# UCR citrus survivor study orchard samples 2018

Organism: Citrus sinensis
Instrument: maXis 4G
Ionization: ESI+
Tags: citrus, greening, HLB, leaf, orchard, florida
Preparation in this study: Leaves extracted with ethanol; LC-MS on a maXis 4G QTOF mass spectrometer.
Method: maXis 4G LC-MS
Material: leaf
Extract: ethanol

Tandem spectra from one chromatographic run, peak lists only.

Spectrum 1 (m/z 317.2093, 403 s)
317.2090	40
315.2422	39
315.1511	100
314.1508	8
274.1044	9
273.1035	21
269.1402	9
259.0893	35
258.0848	14
241.1472	15
217.0376	8
216.0387	10
163.0735	12
135.0804	11

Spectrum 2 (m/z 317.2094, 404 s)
317.2099	100
315.2386	8
315.1467	8
299.2040	11
273.1459	2
269.1400	6
241.1427	5
194.0462	14
187.1074	3
167.0341	4
163.0768	3
149.0221	2
145.0717	2
107.0849	3

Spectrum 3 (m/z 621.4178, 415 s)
621.4185	100
619.3805	3
619.2470	3
583.2653	1
558.0109	1
540.0012	2
393.9724	1
389.1220	1
363.2266	1
331.9511	1
315.0277	1
313.2282	1
269.2104	1
158.9930	1

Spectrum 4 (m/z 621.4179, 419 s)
621.4171	100
619.3798	14
618.3690	2
558.0156	2
389.1284	2
331.1701	1
324.1190	2
313.1453	7
287.9521	2
269.9380	2
269.1377	2
257.0801	9
245.9360	1
215.0333	2

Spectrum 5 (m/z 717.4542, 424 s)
717.4557	100
714.4394	5
631.3905	3
601.2990	2
408.2558	2
407.2397	6
390.2299	2
389.2292	9
359.2163	3
352.2244	3
351.2105	8
334.2115	3
333.2055	8
119.0841	2

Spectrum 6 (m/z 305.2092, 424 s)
305.2096	100
303.1967	10
275.1947	9
257.1907	11
251.9308	9
245.1075	8
243.1964	10
222.1199	9
176.7915	12
164.9635	12
154.9415	14
136.9310	9
135.1154	13
93.0708	10

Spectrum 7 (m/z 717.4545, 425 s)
717.4583	100
715.4291	9
715.3824	5
715.3563	5
407.2331	11
389.2313	6
363.2091	4
361.2356	13
359.2190	8
352.2214	4
351.2173	9
334.2100	5
333.2063	9
275.2057	5

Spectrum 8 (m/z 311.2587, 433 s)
311.2614	100
295.2271	11
293.2086	11
262.0582	14
243.0566	11
235.0982	11
218.9975	11
179.0326	11
151.1170	11
124.0361	11
123.0380	11
111.0809	16
97.1006	21
83.0855	25

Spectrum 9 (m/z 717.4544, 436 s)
717.4556	100
715.4429	12
525.3550	3
423.2384	5
409.2542	4
407.2417	6
389.2371	5
385.2617	3
367.2110	4
353.2316	3
351.2167	8
334.2088	4
333.2008	4
147.1171	3

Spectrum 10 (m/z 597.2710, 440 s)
597.2707	100
595.2524	37
595.1999	7
570.2779	22
569.2778	59
524.2332	5
523.2328	24
513.2484	5
506.2038	5
436.1572	5
329.1438	5
253.1358	30
238.1095	5
227.1168	7

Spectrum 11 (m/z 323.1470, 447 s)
323.1477	100
320.7044	5
282.0895	5
276.2032	11
275.2049	17
273.1405	4
264.1009	10
234.0676	4
232.0912	5
169.1029	5
153.0956	5
122.0449	5
109.1002	5
108.0485	4

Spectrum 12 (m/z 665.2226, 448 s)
665.2287	100
663.4123	58
620.1585	10
619.1751	13
593.2064	11
592.1877	9
591.1847	11
575.1864	26
361.2370	16
345.2986	35
327.2912	27
327.2568	10
253.2532	18
163.0614	9

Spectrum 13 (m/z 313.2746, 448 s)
289.0673	34
273.1361	50
259.0894	58
257.0811	100
256.0673	38
245.1217	31
239.2338	35
187.1114	36
185.0698	33
180.0794	40
123.0848	39
109.1015	46
95.0875	37
81.0724	37

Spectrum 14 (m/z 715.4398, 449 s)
715.4430	100
713.4247	12
700.4792	5
667.2891	4
537.1358	5
421.2437	5
405.2354	6
389.2294	7
387.2259	8
375.2186	10
362.2385	9
361.2403	17
349.1984	13
333.2136	12

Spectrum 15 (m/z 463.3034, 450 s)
463.3026	100
461.3676	2
461.3391	1
461.2867	5
447.1650	2
446.2921	7
445.2964	19
443.2516	2
332.2408	2
331.2451	4
285.0971	1
278.0804	2
218.0690	1
95.0864	1

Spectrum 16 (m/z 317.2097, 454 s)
317.2130	100
309.1669	14
300.2899	13
269.1369	22
265.1376	12
259.2119	12
241.1453	12
232.1159	17
190.9441	15
181.1237	15
177.0219	17
141.9806	12
135.1159	12
85.1017	12

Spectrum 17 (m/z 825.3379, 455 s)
645.2714	10
559.2386	9
519.2223	15
518.2302	43
517.2269	100
365.2156	12
334.2350	7
316.0554	7
315.0499	20
223.0024	9
197.0290	11
154.0211	13
153.0179	82
85.0288	14

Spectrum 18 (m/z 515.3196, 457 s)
515.3208	100
513.7693	13
513.2692	14
504.2628	3
385.1915	4
375.1631	3
374.1598	11
367.1817	6
349.1678	2
293.1982	2
269.1024	3
261.2191	3
237.0876	3
229.0757	2

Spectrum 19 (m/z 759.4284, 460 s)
759.4274	100
597.3688	2
584.4468	3
537.2325	3
536.2799	2
535.2885	13
466.2164	3
465.2088	14
462.7039	2
259.2133	4
243.0823	3
196.1315	2
171.1204	3
117.0929	3

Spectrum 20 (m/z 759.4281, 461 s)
759.4286	100
535.2883	7
528.2504	3
465.2099	12
465.1727	3
443.2900	3
389.2033	3
343.2228	3
315.1072	4
243.0821	3
224.0684	3
184.0700	3
135.1165	3
119.0829	4

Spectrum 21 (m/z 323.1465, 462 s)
323.1471	100
321.2435	8
314.1657	5
281.0786	5
277.2108	7
275.2058	6
266.1219	6
245.1220	5
201.0905	7
186.0666	5
182.9960	6
117.0949	5
95.0839	7
81.0719	5

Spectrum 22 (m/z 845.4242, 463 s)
808.0024	3
509.1857	5
508.1808	34
507.1790	100
266.0874	5
265.0839	24

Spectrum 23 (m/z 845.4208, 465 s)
807.9974	7
535.2927	2
510.1850	3
509.1865	5
508.1815	34
507.1794	100
425.1794	3
333.1384	2
313.2747	2
266.0858	4
265.0836	21

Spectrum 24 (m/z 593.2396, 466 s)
591.3973	12
551.2635	11
550.2530	45
549.2479	100
535.2322	9
525.2498	9
522.2524	9
521.2617	11
507.2088	10
461.1936	10
433.2035	22
420.2025	9
419.2212	9
405.2117	10

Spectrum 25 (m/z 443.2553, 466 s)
441.3091	16
441.1245	17
425.4111	30
425.3804	30
333.0943	32
297.1747	15
279.1389	15
261.2208	29
220.9749	59
202.9637	43
183.0414	100
159.1213	15
155.0105	54
148.0702	14

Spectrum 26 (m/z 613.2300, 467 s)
613.2310	100
588.2346	7
587.2328	18
586.2368	44
585.2324	72
557.2112	7
540.1924	14
539.1921	44
456.1865	6
442.1617	10
429.1851	7
428.1794	6
414.1671	7
400.1515	13

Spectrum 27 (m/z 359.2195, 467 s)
359.2199	100
357.2627	2
344.0842	2
326.0814	2
319.1324	4
312.6935	1
311.0049	2
309.1246	2
296.2212	2
267.2758	2
266.1135	1
209.0710	1
123.1153	2
123.0084	1

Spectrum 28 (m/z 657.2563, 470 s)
657.2546	100
655.2674	27
640.2459	19
629.2664	32
614.2567	20
611.2524	24
597.2524	20
569.2413	45
553.2330	19
538.2162	25
537.2119	27
478.2122	18
375.1556	18
161.1309	20

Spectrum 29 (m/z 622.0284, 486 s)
622.0326	100
608.2512	14
607.2524	34
547.2361	14
540.0100	6
535.2383	7
491.2399	8
477.9822	6
475.9993	6
455.9843	5
445.2014	7
431.1949	8
393.9698	11
143.0862	5

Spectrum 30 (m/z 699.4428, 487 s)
699.4454	100
697.4335	52
659.2499	5
603.2162	6
523.4009	9
407.2405	7
390.2355	5
389.2304	10
375.2511	11
333.1986	12
315.1954	5
313.2682	5
211.1361	5
155.1082	5

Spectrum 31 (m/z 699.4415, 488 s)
699.4449	100
697.4208	19
697.3456	6
684.4857	4
602.2368	5
581.2454	4
407.2427	5
389.2296	14
375.2531	8
363.2556	5
359.2243	4
346.2704	8
333.2034	17
313.2692	4

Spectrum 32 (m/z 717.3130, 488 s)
717.3144	100
715.4443	14
700.3067	13
699.2960	26
626.2681	7
625.2712	13
598.2786	8
583.2538	8
579.2153	7
556.2624	11
555.2592	17
497.2557	18
424.2294	9
409.2052	16

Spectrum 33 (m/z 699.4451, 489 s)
699.4444	100
697.4293	10
390.2370	5
389.2343	8
387.2139	3
376.2557	10
375.2519	18
360.2245	12
359.2199	19
347.2748	16
346.2730	43
333.2039	20
331.1926	3
315.1970	3

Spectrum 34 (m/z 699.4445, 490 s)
699.4447	100
697.4323	14
613.3664	3
407.2444	3
390.2369	4
389.2335	13
376.2522	3
375.2507	14
361.2262	8
360.2231	52
359.2195	56
347.2741	11
346.2720	54
333.2022	16

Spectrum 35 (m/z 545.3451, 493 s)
545.3450	100
501.2330	12
445.2102	2
373.2314	4
335.2592	2
317.2101	2
299.1948	2
251.1225	3
195.0968	5
182.9703	3
164.9612	5
155.1054	2
136.9309	2
118.9199	2

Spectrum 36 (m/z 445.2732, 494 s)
443.7698	11
443.3369	23
443.2894	28
443.2315	10
210.1190	22
183.0412	100
177.1176	9
166.0894	10
155.0105	46
144.0777	15
137.0572	9
121.1002	12
98.9831	11
89.0592	11

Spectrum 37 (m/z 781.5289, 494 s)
781.5287	100
779.4208	1
778.5850	1
777.5729	2
760.5566	1
760.4839	1
694.0008	1
487.2680	1
485.2637	1
441.2631	1
439.2606	1
178.1143	1
133.0664	1

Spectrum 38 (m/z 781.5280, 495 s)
781.5269	100
779.3657	1
778.5895	1
777.5726	2
760.5417	1
693.9816	1
519.2342	1
500.1607	1
363.1272	1
337.2780	1
177.1127	1
87.0466	1
81.0708	1

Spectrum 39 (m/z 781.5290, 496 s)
781.5272	100
779.5858	1
778.3969	1
777.5698	1
777.3814	1
693.9883	2
608.2654	2
554.2590	1
383.1837	1
314.2692	1
249.0808	1
211.0140	1
187.0370	1
85.0979	1

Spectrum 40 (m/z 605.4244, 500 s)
605.4236	100
603.3881	4
602.3777	5
579.2514	1
505.1729	1
491.2094	2
475.2070	1
446.2113	1
433.2057	2
365.1364	2
333.2000	1
313.2773	1
275.1991	1
165.0957	1

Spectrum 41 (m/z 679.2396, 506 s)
679.2390	100
677.4338	15
676.2788	12
664.2704	12
489.2420	11
471.1934	11
469.1829	12
403.2857	12
359.2483	11
331.2036	11
258.2134	11
250.1612	11
193.0867	13
165.0539	13

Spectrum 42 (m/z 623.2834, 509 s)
623.2824	100
621.2637	20
620.4454	18
620.3923	11
619.4285	13
605.2809	9
558.0234	7
549.2496	11
545.2178	11
540.0029	11
476.2146	9
473.1995	7
432.1897	7
287.9459	7

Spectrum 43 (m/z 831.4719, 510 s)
831.4711	100
829.4988	3
670.4163	2
659.3745	5
576.2263	5
575.2330	9
575.1705	2
507.2482	2
497.3066	3
447.2347	3
413.1795	7
405.1374	4
229.1440	2
223.0968	3

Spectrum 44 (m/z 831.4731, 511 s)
831.4724	100
829.4982	2
829.4641	2
669.4172	5
659.3619	6
576.2413	3
575.2351	7
414.1801	3
413.1810	11
411.1109	2
405.1344	6
347.0931	2
314.2776	3
184.0743	3

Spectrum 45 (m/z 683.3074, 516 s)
683.3078	76
638.2712	29
637.2676	100
593.2267	14
592.2305	19
591.2250	67
548.2389	23
547.2354	57
519.2408	20
518.1962	32
473.2271	19
460.2242	21
361.2377	20
345.2397	21

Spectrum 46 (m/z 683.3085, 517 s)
683.3089	81
638.2714	35
637.2663	100
592.2298	26
591.2256	59
548.2448	33
547.2355	68
504.7683	42
504.2705	49
501.2256	26
475.2449	23
460.2263	34
349.1748	34
331.1558	30

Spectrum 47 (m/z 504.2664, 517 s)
504.2680	100
501.3593	23
495.7672	12
495.2592	21
461.2185	16
367.1805	37
366.1542	16
365.6530	14
365.1551	35
356.1453	34
349.1681	29
335.1904	12
331.1612	12
243.0915	12

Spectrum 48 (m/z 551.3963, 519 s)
549.3799	4
549.2532	5
537.9780	4
375.2633	12
374.7600	41
374.2583	100
338.2126	5
337.2040	13
319.1924	10
206.1249	6
197.1223	6
145.0999	3
123.1171	4
112.0270	5

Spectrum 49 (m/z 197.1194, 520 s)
183.0758	12
174.8904	11
171.0158	11
170.0946	9
167.0237	27
152.0831	8
149.1345	11
149.0120	16
131.0013	100
119.0902	10
109.1012	11
103.0212	8
86.9752	10
81.0716	10

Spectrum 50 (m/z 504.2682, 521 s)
504.2674	100
502.2730	16
501.3588	31
368.1841	16
367.1822	78
366.1499	17
365.6547	23
365.1538	50
350.1700	24
349.1747	29
335.2642	32
331.1630	37
121.1022	17
91.0406	20

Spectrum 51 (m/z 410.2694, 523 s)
410.2702	91
342.2053	2
220.1681	5
180.0654	21
164.0696	4
162.0609	4
161.1313	6
122.0313	9
121.0287	100
119.0814	4
107.0506	3
105.0690	3
96.0800	3
85.0320	3

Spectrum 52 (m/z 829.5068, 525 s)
829.5125	100
826.4769	14
825.4669	16
451.3123	10
450.2675	17
445.3107	12
442.2809	12
441.2676	34
403.1909	16
383.2143	12
337.2043	15
184.0771	27
124.9993	11
123.0824	10

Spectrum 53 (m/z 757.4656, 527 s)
755.4795	2
441.2673	2
406.1954	2
405.1988	4
404.1919	28
403.1890	100
403.1139	3
401.1776	2
378.2704	15
377.2663	59
337.2094	2
319.1937	2

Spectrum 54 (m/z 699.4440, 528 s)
699.4441	100
697.4290	57
697.3275	3
629.2974	3
591.2591	6
587.3588	4
531.2386	3
391.2502	4
389.2297	13
377.2648	4
334.2040	6
333.2052	19
331.1919	5
95.0850	2

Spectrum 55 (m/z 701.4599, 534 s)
701.4645	100
699.4412	63
698.4321	38
609.2739	9
608.2617	46
535.2355	12
475.2094	8
423.2348	8
391.2426	10
389.2318	16
367.2109	14
335.2210	10
333.2047	13
331.1865	9

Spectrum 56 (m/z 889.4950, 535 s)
889.4929	52
887.5056	29
871.4922	37
854.4756	39
853.4920	61
734.3976	32
733.3867	100
645.4673	34
628.4672	37
627.4611	64
579.2795	30
508.3707	26
507.3676	51
353.2682	29

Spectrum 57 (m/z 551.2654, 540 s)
551.2655	100
549.2514	7
534.2610	4
533.2543	13
523.2750	4
463.2116	4
460.2232	4
449.2369	4
449.2003	3
435.2207	7
421.2026	4
407.2210	8
405.2040	3
393.2068	5

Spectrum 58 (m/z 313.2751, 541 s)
313.2717	100
280.8778	5
259.2089	4
249.1390	8
243.0527	4
239.2335	7
220.0715	6
184.9695	6
169.0930	5
154.9650	5
133.1047	5
95.0931	10
85.1024	24
81.0724	8

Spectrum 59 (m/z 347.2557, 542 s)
347.2572	100
345.1018	11
338.1766	9
330.0715	12
318.7443	9
300.1640	9
293.2130	7
287.0593	17
198.0691	7
136.0472	8
121.1039	13
119.0184	9
109.0979	8
81.0684	7

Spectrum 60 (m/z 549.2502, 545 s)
549.2493	100
546.3701	3
522.2597	7
521.2555	14
493.2564	4
461.2029	6
447.2179	5
433.1983	8
422.2412	3
421.2355	5
420.2356	3
406.2086	4
405.2109	6
404.2031	3

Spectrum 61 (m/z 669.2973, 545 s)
651.3225	16
637.2855	10
625.2606	19
624.2539	33
623.2501	100
605.2413	16
507.4028	14
501.2322	12
471.1791	11
433.2054	13
347.1517	10
334.2397	11
293.1331	11
222.1119	10

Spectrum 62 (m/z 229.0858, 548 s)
229.0877	100
201.0554	4
187.0407	10
182.0759	4
181.9485	4
175.0391	30
163.9409	5
159.0436	8
147.0338	5
142.0722	5
131.0035	5
128.9653	5
115.0526	5
81.0728	4

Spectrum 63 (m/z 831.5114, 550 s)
829.5101	40
827.5483	9
827.4901	10
669.4496	10
651.4419	18
508.4065	24
507.4020	100
453.2640	26
414.2223	8
413.2205	15
339.1822	18
313.2761	45
269.1775	11
149.1322	8

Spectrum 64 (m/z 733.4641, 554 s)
731.4341	100
731.3335	3
520.2965	3
519.2971	8
454.2122	3
453.2101	8
405.1927	4
404.1924	25
403.1886	97
354.2730	3
353.2660	13
336.1299	7
335.1255	28
334.1185	21

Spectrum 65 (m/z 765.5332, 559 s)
765.5361	100
763.4047	3
762.6104	3
762.5768	3
606.4947	3
587.4686	7
349.2349	3
346.2419	3
345.2439	9
313.2735	4
295.1715	3
275.2054	7
227.1257	3
183.1111	4

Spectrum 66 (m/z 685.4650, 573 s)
685.4661	100
683.4478	29
682.5046	8
682.4352	15
681.4308	2
650.3080	3
599.3989	2
390.2345	3
389.2332	14
375.2530	3
372.2223	2
351.2154	3
334.2104	4
333.2050	14

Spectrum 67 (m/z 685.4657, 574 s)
685.4647	100
683.5033	9
683.4495	30
683.3054	3
682.5056	7
682.4410	22
681.4322	2
645.2951	2
641.2920	2
408.2428	2
407.2376	3
389.2325	8
351.2119	10
333.2025	11

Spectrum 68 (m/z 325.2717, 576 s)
325.2704	100
323.1470	55
285.1115	7
237.1087	6
225.0714	6
215.9025	6
183.0757	8
164.9397	9
159.0777	7
126.0479	6
125.0202	7
123.0423	6
121.0984	8
86.0977	6

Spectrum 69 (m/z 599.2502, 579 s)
599.2493	100
597.3765	17
526.2146	5
525.2118	15
499.2276	6
498.2245	23
482.2325	6
481.2238	22
453.2270	11
425.2316	6
369.2020	6
221.1540	7
197.1326	5
165.0873	5

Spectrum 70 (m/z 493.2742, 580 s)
493.2712	100
491.3317	90
444.7375	75
444.2366	99
365.6559	34
365.1544	61
349.1646	39
331.1549	25
324.1160	38
316.1082	24
285.1049	39
273.1017	23
269.1006	25
251.0929	28

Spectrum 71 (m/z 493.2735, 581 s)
493.2771	95
491.3449	63
490.3594	43
490.2183	32
445.2365	30
444.2347	100
367.1839	45
365.6529	30
365.1566	32
331.1558	30
269.1054	41
267.0873	48
243.0864	29
185.0533	32

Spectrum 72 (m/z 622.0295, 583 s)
622.0279	100
618.5303	7
566.2500	7
551.2748	8
540.0136	13
478.2359	7
465.2284	7
393.9701	9
351.9572	7
269.9345	9
249.1064	7
221.1516	7
201.1332	7
186.9650	8

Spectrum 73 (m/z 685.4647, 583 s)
685.4644	100
683.4506	50
682.4927	3
682.4376	13
651.3137	5
650.3129	6
645.3034	10
390.2335	6
389.2343	10
375.2459	4
351.2145	4
334.2071	7
333.2036	15
269.1695	2

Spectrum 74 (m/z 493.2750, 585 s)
493.2733	100
444.7454	18
444.2361	41
369.1941	14
365.6526	13
365.1645	20
349.1797	13
316.1168	28
287.1206	16
285.1052	27
269.1060	30
251.0934	22
189.0060	13
149.1377	17

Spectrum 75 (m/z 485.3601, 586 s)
485.3580	100
483.2608	25
479.3339	14
440.8732	13
374.1882	16
347.1970	32
335.1234	15
312.0614	13
299.1776	17
181.0851	14
168.0413	13
162.1322	13
120.9436	13
91.0554	14

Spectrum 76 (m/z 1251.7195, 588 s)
595.2827	8
594.2800	44
593.2761	100
534.2589	6
533.2548	12
505.2203	2
461.2318	4

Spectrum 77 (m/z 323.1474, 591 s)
323.1455	100
321.1729	9
319.6730	10
307.1616	10
279.2444	25
264.1481	13
223.0584	9
187.1507	14
181.1250	8
143.1077	8
134.1123	13
123.0844	15
109.1044	11
81.0686	8

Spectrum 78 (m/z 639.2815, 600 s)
639.2834	100
637.3017	25
567.2551	19
566.2511	50
493.2241	11
479.2086	5
466.2296	11
465.2272	22
438.2372	6
437.2307	9
436.1872	7
424.2176	5
423.2186	11
421.2415	6

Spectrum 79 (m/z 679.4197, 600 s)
679.4230	100
677.4004	9
592.2645	7
405.2275	6
387.2252	8
371.2211	16
368.0835	6
351.1812	6
349.1983	12
331.1875	21
317.2085	7
315.1935	28
273.1880	7
135.0803	6

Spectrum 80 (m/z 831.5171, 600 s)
831.5226	100
829.5030	17
828.5004	38
827.4886	39
588.4717	9
551.2897	8
521.3039	13
519.2950	10
349.2405	19
313.2790	22
275.2014	10
270.1808	9
184.0750	40
119.0897	9

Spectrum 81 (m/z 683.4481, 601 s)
683.4494	100
681.4291	9
681.3635	7
529.3896	4
523.3990	5
391.2466	5
389.2368	6
373.2391	4
349.1958	4
335.2190	7
333.2031	5
317.2054	4
313.2751	4
211.1301	4

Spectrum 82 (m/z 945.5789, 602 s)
622.4800	20
621.4770	22
603.4623	74
524.4117	24
523.3993	100
366.2355	19
365.2313	43
327.2867	38
313.2728	99
291.1982	36
273.1866	27
267.1581	37
211.1352	19
133.1011	19

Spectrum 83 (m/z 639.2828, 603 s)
639.2831	100
637.3005	17
567.2537	14
566.2502	47
494.2220	5
493.2267	10
492.2169	6
466.2350	9
465.2306	18
437.2306	11
423.2200	15
421.2434	12
266.1561	6
181.0889	6

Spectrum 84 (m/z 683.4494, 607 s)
683.4491	100
681.4302	13
680.4330	8
641.3063	4
502.2719	2
405.2241	2
391.2448	2
389.2233	3
387.2075	2
349.1986	14
335.2589	3
335.2180	6
147.1179	2
93.0670	2

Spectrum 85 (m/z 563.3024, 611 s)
563.3036	100
561.4087	9
561.2251	5
535.2695	9
517.2624	6
489.2592	6
461.2369	6
447.2194	7
434.2463	8
433.1942	8
432.2245	7
419.1899	7
310.3127	7
183.1155	7

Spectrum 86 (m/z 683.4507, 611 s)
683.4480	100
681.4282	29
681.3317	11
641.2947	14
636.2926	45
635.2848	76
576.2673	30
575.2668	52
487.2176	19
459.2148	13
405.2263	10
351.2166	10
349.1972	19
317.2077	11

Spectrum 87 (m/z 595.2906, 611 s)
595.2883	26
593.2763	100
579.2883	15
578.2884	34
534.2542	14
533.2502	19
505.2210	6
477.2327	10
463.2116	10
461.2319	9
446.2037	6
435.2217	18
431.1795	6
407.2234	10

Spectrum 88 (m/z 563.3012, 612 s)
563.3022	100
561.3710	9
560.4525	10
535.3025	9
447.2142	12
434.2323	11
433.1928	9
405.2141	11
366.7332	8
335.2565	9
310.3132	23
282.2804	26
147.1161	9
121.1070	9

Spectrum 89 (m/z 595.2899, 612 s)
595.2901	45
593.2804	100
579.2910	19
578.2826	43
534.2551	13
533.2552	24
478.2361	10
477.2244	18
463.2194	10
461.2279	11
460.2228	12
435.2208	22
407.2224	13
377.1837	12

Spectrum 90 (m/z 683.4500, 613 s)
683.4488	100
681.4387	11
641.2955	8
636.2916	5
635.2919	8
576.2601	5
575.2708	6
507.3938	5
405.2230	9
391.2484	8
373.2374	6
349.2000	16
335.2192	10
121.1025	7

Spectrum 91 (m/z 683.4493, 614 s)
683.4503	100
681.4354	10
555.3646	2
391.2442	2
351.2124	2
350.2009	2
349.1977	14
335.2636	3
335.2263	3
317.2081	5
277.2164	3
269.1720	2
149.1291	2
123.1195	2
